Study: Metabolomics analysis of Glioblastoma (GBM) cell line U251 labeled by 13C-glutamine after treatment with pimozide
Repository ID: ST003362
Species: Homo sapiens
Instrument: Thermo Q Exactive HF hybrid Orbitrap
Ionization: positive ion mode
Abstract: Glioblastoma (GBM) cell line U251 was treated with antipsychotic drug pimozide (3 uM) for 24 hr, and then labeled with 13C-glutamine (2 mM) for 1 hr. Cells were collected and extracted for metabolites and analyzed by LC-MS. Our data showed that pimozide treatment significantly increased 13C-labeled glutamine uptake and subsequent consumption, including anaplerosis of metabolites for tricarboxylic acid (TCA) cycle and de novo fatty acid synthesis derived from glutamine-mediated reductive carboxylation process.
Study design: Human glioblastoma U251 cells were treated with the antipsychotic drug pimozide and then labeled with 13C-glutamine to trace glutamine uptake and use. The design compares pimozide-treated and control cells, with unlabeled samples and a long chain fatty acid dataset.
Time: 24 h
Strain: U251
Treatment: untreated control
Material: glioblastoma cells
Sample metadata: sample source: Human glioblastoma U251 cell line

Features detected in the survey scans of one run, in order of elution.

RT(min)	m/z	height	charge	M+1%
7.88	218.186	2.9e5	1	14
7.89	401.153	1.5e5	1	18
7.92	208.982	3.4e5	-	-
7.92	140.994	2.8e5	-	-
7.92	160.180	2.7e5	-	-
7.92	187.000	8.9e5	1	4
7.92	197.079	3.1e5	-	-
7.93	104.992	7.0e5	-	-
7.93	204.026	1.6e5	-	-
7.93	246.181	7.4e5	-	-
7.95	427.094	2.4e5	-	-
7.95	205.154	6.6e5	-	-
8.00	260.196	1.7e5	-	-
8.01	618.173	4.5e5	1	23
8.01	308.081	2.6e5	2	34
8.01	309.591	9.9e5	2	22
8.02	613.156	9.8e5	1	27
8.02	320.995	1.7e5	-	-
8.02	260.024	1.7e5	-	-
8.03	277.031	1.2e6	1	7
8.03	299.013	9.2e5	1	8
8.03	294.058	5.4e5	-	-
8.17	170.092	1.9e5	-	-
8.19	598.067	3.9e5	1	19
8.19	405.008	1.8e5	-	-
8.43	341.002	7.2e5	1	7
8.43	358.029	2.2e5	-	-
8.44	362.984	1.8e5	-	-
8.45	243.026	1.6e5	-	-
8.54	191.076	3.5e5	-	-
8.54	84.081	7.3e5	1	7
8.54	129.102	5.4e5	-	-
8.54	841.859	2.1e5	-	-
8.54	172.144	4.5e5	-	-
8.54	841.776	1.8e5	-	-
8.55	841.692	1.6e5	-	-
8.63	194.032	3.9e5	-	-
8.63	95.060	1.9e5	-	-
8.63	157.073	3.5e5	-	-
8.63	200.040	2.1e5	-	-
8.65	841.609	1.7e5	-	-
8.66	841.942	2.2e5	-	-
8.68	70.065	1.5e5	-	-
8.68	176.115	5.8e5	-	-
8.68	349.229	5.5e5	1	17
8.68	130.097	3.6e5	-	-
8.68	197.100	1.1e6	1	7
8.68	213.074	1.7e5	-	-
8.68	158.092	3.4e5	-	-
8.74	116.070	4.7e5	1	7
8.74	133.097	5.5e5	1	7
8.76	487.214	4.5e5	1	22
8.76	325.160	3.1e5	-	-
8.81	268.104	1.0e6	1	11
8.82	144.063	1.7e5	-	-
8.95	144.102	3.3e5	-	-
8.95	161.128	1.2e6	-	-
8.95	265.112	3.1e5	-	-
8.95	419.189	1.6e5	1	20
9.07	222.112	6.7e5	1	14
9.07	74.096	3.1e5	-	-
9.07	309.137	3.9e5	1	16
9.07	420.761	7.3e5	2	47
9.07	180.088	2.2e5	-	-
9.07	620.933	2.1e5	-	-
9.07	280.843	2.0e5	3	49
9.07	146.117	1.9e5	-	-
9.08	204.123	9.5e5	1	10
9.08	136.062	6.5e5	1	6
9.08	152.070	4.1e5	-	-
9.08	206.151	3.0e5	2	23
9.08	192.159	2.9e5	-	-
9.08	308.090	2.6e5	-	-
9.08	174.149	2.4e5	-	-
9.08	88.112	2.2e5	-	-
9.08	142.122	2.1e5	-	-
9.08	453.766	1.9e5	2	82
9.08	116.107	1.9e5	-	-
9.08	118.122	1.6e5	-	-
9.08	313.106	1.6e5	-	-
9.08	271.181	1.5e5	-	-
9.08	158.154	9.3e5	1	10
9.08	170.081	3.9e5	-	-
9.08	129.052	7.4e5	-	-
9.08	89.071	2.4e5	-	-
9.09	172.144	4.2e5	1	10
9.10	419.189	1.5e5	-	-
9.10	124.083	2.9e5	-	-
9.11	202.180	7.9e5	1	13
9.11	159.149	1.7e5	-	-
9.11	209.092	2.0e5	-	-
9.12	327.141	2.6e5	-	-
9.12	291.069	5.4e5	-	-
9.12	102.128	8.0e5	-	-
9.12	168.123	7.7e5	1	6
9.12	152.056	5.1e5	-	-
9.12	137.046	3.2e5	-	-
9.12	189.052	2.1e5	-	-
9.13	306.080	1.0e6	-	-
9.13	322.054	6.7e5	-	-
9.13	307.043	3.7e5	-	-
9.16	185.165	8.6e5	1	10
9.17	199.180	6.0e5	1	12
9.20	218.186	1.5e5	-	-
9.24	253.104	1.8e5	-	-
9.25	218.033	2.5e5	-	-
9.28	329.156	7.0e5	-	-
9.28	158.012	4.3e5	-	-
9.28	369.187	1.9e5	-	-
9.28	271.115	8.1e5	1	13
9.28	285.130	4.1e5	-	-
9.28	269.136	3.0e5	-	-
9.28	484.974	1.9e5	-	-
9.29	116.986	2.9e5	-	-
9.29	124.076	1.9e5	-	-
9.29	311.146	2.9e5	-	-
9.29	267.120	2.9e5	-	-
9.30	419.188	1.9e5	-	-
9.30	209.078	1.6e5	-	-
9.30	262.164	4.3e5	1	15
9.31	280.090	4.7e5	1	12
9.31	258.108	4.8e5	1	13
9.32	375.140	1.5e5	-	-
9.33	247.128	2.6e5	-	-
9.35	283.115	4.1e5	-	-
9.35	489.232	1.7e5	-	-
9.35	399.198	1.7e5	-	-
9.35	210.110	1.8e5	-	-
9.35	371.167	1.8e5	-	-
9.35	397.183	1.6e5	-	-
9.35	509.005	2.4e5	-	-
9.35	188.068	1.2e6	1	11
9.35	345.151	7.3e5	-	-
9.35	131.049	7.0e5	-	-
9.35	200.023	6.8e5	-	-
9.35	264.054	3.7e5	-	-
9.35	385.183	3.7e5	-	-
9.35	91.054	2.5e5	-	-
9.35	343.171	2.2e5	-	-
9.35	529.984	1.7e5	-	-
9.35	181.028	1.7e5	-	-
9.35	433.204	1.7e5	-	-
9.35	414.209	1.6e5	-	-
9.36	210.050	5.7e5	1	15
9.36	107.049	4.1e5	-	-
9.36	149.059	4.0e5	-	-
9.36	204.042	3.7e5	-	-
9.36	502.002	3.3e5	-	-
9.36	419.192	3.0e5	1	19
9.36	297.130	2.2e5	-	-
9.36	401.178	2.1e5	-	-
9.36	158.996	4.7e5	-	-
9.36	177.007	4.1e5	-	-
9.36	359.167	2.9e5	1	18
9.36	431.189	2.2e5	-	-
9.36	140.002	1.0e6	-	-
9.36	357.151	4.4e5	1	18
9.36	373.124	3.2e5	1	30
9.36	458.751	2.5e5	2	47
9.36	118.065	1.9e5	-	-
9.36	417.209	1.7e5	-	-
9.36	447.161	1.6e5	-	-
9.36	435.161	2.8e5	-	-
9.37	299.089	3.8e5	-	-
9.37	415.165	2.2e5	-	-
9.37	443.224	1.7e5	-	-
9.37	339.140	1.6e5	-	-
9.37	361.125	4.9e5	-	-
9.37	341.156	3.7e5	-	-
9.37	369.151	2.0e5	-	-
9.37	336.250	1.7e5	-	-
9.41	172.144	3.3e5	-	-
9.41	313.161	2.4e5	1	15
9.41	100.075	1.2e6	1	6
9.43	157.141	2.3e5	-	-
9.43	419.193	1.8e5	1	19
9.48	257.185	1.2e6	1	16
9.50	189.052	2.0e5	-	-
9.53	320.096	1.7e5	-	-
9.55	364.741	1.6e5	-	-
9.56	218.138	2.3e5	-	-
9.56	168.123	8.4e5	1	6
9.61	188.175	1.0e6	1	10
9.61	206.084	2.3e5	-	-
9.64	100.075	4.5e5	-	-
9.64	131.162	3.2e5	-	-
9.64	272.078	1.7e5	-	-
9.66	274.201	5.5e5	1	17
9.69	130.134	2.6e5	-	-
9.69	301.104	2.2e5	-	-
9.69	419.189	1.6e5	-	-
9.70	198.172	3.7e5	2	24
9.70	137.096	3.5e5	-	-
9.71	235.184	2.4e5	-	-
9.73	458.751	2.0e5	2	53
9.76	157.974	1.2e6	1	6
9.76	295.114	1.5e5	-	-
9.77	175.985	5.8e5	-	-
9.77	159.970	4.6e5	-	-
9.78	200.996	5.1e5	-	-
9.78	177.980	2.4e5	-	-
9.79	266.124	2.5e5	-	-
9.80	115.086	4.1e5	-	-
9.81	240.102	1.7e5	-	-
9.82	366.095	1.8e5	-	-
9.88	170.159	3.2e5	2	25
9.90	208.133	2.5e5	-	-
9.92	280.129	1.9e5	-	-
9.93	211.094	2.2e5	-	-
9.96	357.129	2.1e5	-	-
9.96	234.181	6.7e5	1	11
9.96	112.112	1.9e5	-	-
10.00	287.089	6.0e5	-	-
10.00	129.138	3.8e5	-	-
10.00	345.129	3.7e5	-	-
10.01	138.091	1.3e6	-	-
10.03	173.128	3.7e5	-	-
10.03	298.186	4.5e5	1	19
10.04	122.096	3.4e5	-	-
10.04	199.127	2.7e5	2	31
10.07	239.175	7.3e5	-	-
10.07	133.086	2.3e5	-	-
10.07	145.016	1.6e5	-	-
10.07	454.264	1.6e5	-	-
10.07	564.261	1.6e5	-	-
10.08	403.194	4.1e5	-	-
10.08	419.191	3.0e5	-	-
10.08	290.159	2.9e5	-	-
10.08	483.991	2.8e5	-	-
10.08	415.195	2.7e5	-	-
10.08	171.101	2.3e5	-	-
10.08	459.222	2.2e5	-	-
10.08	380.227	2.2e5	-	-
10.08	351.183	2.0e5	-	-
10.08	431.189	2.0e5	-	-
10.08	502.225	2.0e5	-	-
10.08	410.237	1.9e5	-	-
10.08	477.181	1.7e5	-	-
10.08	131.081	1.6e5	-	-
10.08	396.221	1.6e5	-	-
10.08	109.065	2.3e5	-	-
10.08	354.211	1.9e5	-	-
10.08	280.175	1.8e5	-	-
10.08	548.268	1.7e5	-	-
10.08	61.028	4.4e5	-	-
10.08	184.096	5.2e5	-	-
10.08	197.127	1.8e5	-	-
10.08	303.109	1.7e5	-	-
10.09	90.055	1.7e5	-	-
10.09	117.138	1.5e5	-	-
10.09	302.108	7.6e5	-	-
10.09	233.078	3.5e5	-	-
10.09	477.231	2.8e5	-	-
10.09	352.196	2.6e5	-	-
10.09	324.200	2.3e5	-	-
10.09	490.226	2.2e5	-	-
10.09	322.185	2.1e5	-	-
10.09	489.230	1.9e5	-	-
10.10	186.042	8.0e5	-	-
10.10	167.048	4.3e5	-	-
10.10	292.175	2.7e5	-	-
10.10	393.223	2.1e5	-	-
10.10	109.101	2.0e5	-	-
10.10	392.227	1.6e5	-	-
10.10	398.237	1.5e5	-	-
10.10	166.052	4.1e5	-	-
10.10	381.223	2.0e5	-	-
10.10	369.187	1.8e5	-	-
10.10	213.152	1.6e5	-	-
10.10	318.190	2.5e5	-	-
10.10	304.175	2.1e5	-	-
10.10	377.227	2.0e5	-	-
10.10	439.264	1.8e5	-	-
10.10	401.178	1.7e5	-	-
10.10	125.024	4.2e5	-	-
10.10	103.123	2.4e5	-	-
10.10	421.254	1.6e5	-	-
10.10	144.032	6.9e5	-	-
10.10	437.250	2.0e5	-	-
10.10	187.144	1.5e5	-	-
10.11	203.040	5.9e5	-	-
10.11	162.030	2.7e5	-	-
10.11	86.096	1.8e5	-	-
10.11	126.022	5.3e5	-	-
10.11	103.006	1.5e5	-	-
10.11	185.047	8.7e5	-	-
10.11	225.072	2.5e5	-	-
10.11	102.009	1.5e5	-	-
10.12	143.035	5.9e5	-	-
10.12	231.083	2.8e5	-	-
10.12	164.091	2.2e5	-	-
10.12	204.053	4.0e5	-	-
10.12	244.066	2.0e5	-	-
10.12	176.074	1.6e5	-	-
10.12	82.998	2.2e5	-	-
10.13	163.027	2.8e5	-	-
10.13	365.227	2.4e5	-	-
10.13	82.537	3.9e5	-	-
10.13	396.739	2.7e5	2	31
10.14	101.008	9.5e5	-	-
10.15	179.040	4.4e5	-	-
10.15	119.019	6.2e5	-	-
10.15	146.154	2.4e5	-	-
10.16	221.050	4.3e5	-	-
10.17	130.065	2.5e5	-	-
10.17	203.057	4.5e5	-	-
10.18	301.104	2.1e5	-	-
10.19	271.201	1.8e5	-	-
10.19	177.112	1.9e5	-	-
10.20	267.120	2.3e5	-	-
10.21	226.164	1.6e5	-	-
10.21	183.061	4.5e5	-	-
10.21	160.045	5.7e5	1	17
10.23	218.108	1.8e5	-	-
10.23	148.112	3.5e5	-	-
10.24	143.019	1.0e6	1	13
10.25	312.300	8.3e5	1	21
10.27	192.138	4.5e5	-	-
10.27	173.128	2.3e5	-	-
10.30	247.172	1.6e5	-	-
10.34	157.083	5.8e5	-	-
10.34	197.079	1.9e5	-	-
10.38	211.094	2.1e5	-	-
10.38	253.104	1.5e5	-	-
10.38	171.185	7.9e5	-	-
10.38	236.167	2.6e5	-	-
10.40	245.233	2.7e5	-	-
10.45	104.070	1.6e5	-	-
10.48	176.074	3.1e5	-	-
10.50	613.316	2.4e5	3	88
10.50	175.086	3.0e5	-	-
10.54	143.118	1.5e5	-	-
10.61	367.171	2.3e5	1	17
10.61	184.169	2.6e5	-	-
10.66	481.311	1.6e5	-	-
10.68	411.269	2.7e5	-	-
10.68	405.258	1.5e5	-	-
10.68	395.274	3.8e5	-	-
10.68	407.274	3.0e5	-	-
10.68	469.311	2.0e5	1	27
10.68	463.300	1.6e5	-	-
10.69	423.269	2.9e5	-	-
10.69	90.104	1.7e5	-	-
10.69	349.232	1.6e5	-	-
10.70	451.300	2.4e5	-	-
10.70	361.232	1.7e5	-	-
10.73	140.143	4.5e5	-	-
10.75	270.154	1.5e5	-	-
10.80	136.112	2.9e5	-	-
10.82	261.145	2.7e5	-	-
10.82	146.060	2.4e5	-	-
10.82	118.065	1.5e5	-	-
10.83	227.079	2.1e5	-	-
10.83	159.091	3.5e5	1	21
10.86	297.201	1.7e5	-	-
10.89	277.104	3.9e5	-	-
10.89	241.154	1.9e5	-	-
10.89	262.134	1.5e5	-	-
10.89	135.101	3.7e5	-	-
10.90	261.131	1.2e6	-	-
10.90	257.179	7.9e5	-	-
10.90	260.714	1.8e5	2	30
10.95	102.091	9.9e5	-	-
10.98	270.154	2.7e5	-	-
10.98	253.128	1.8e5	-	-
10.98	275.110	2.2e5	-	-
11.01	148.112	4.9e5	-	-
11.06	204.227	5.1e5	-	-
11.06	301.104	1.6e5	-	-
11.08	373.124	1.7e5	-	-
11.08	207.112	3.7e5	1	16
11.09	261.144	3.8e5	1	13
11.12	312.264	3.5e5	1	20
11.18	214.050	2.4e5	-	-
11.18	144.065	3.2e5	-	-
11.18	192.068	8.0e5	1	11
11.20	233.101	3.1e5	-	-
11.21	255.083	1.9e5	-	-
11.22	79.054	1.7e5	-	-
11.22	113.746	1.7e5	-	-
11.22	61.048	2.0e5	-	-
11.23	357.151	1.9e5	-	-
11.23	115.088	8.1e5	-	-
11.23	172.144	7.8e5	-	-
11.23	96.080	7.4e5	-	-
11.23	116.095	4.2e5	-	-
11.23	424.249	2.0e5	-	-
11.24	72.081	7.3e5	-	-
11.24	222.112	2.0e5	-	-
11.24	635.868	1.9e5	2	69
11.24	60.064	4.1e5	-	-
11.25	60.056	5.1e5	-	-
11.25	60.057	1.6e5	-	-
11.26	147.162	5.7e5	-	-
11.26	140.143	1.8e5	-	-
11.26	523.998	2.4e5	-	-
11.30	72.081	6.2e5	-	-
11.35	130.142	3.9e5	-	-
11.35	182.154	2.2e5	-	-
11.35	258.662	3.7e5	2	43
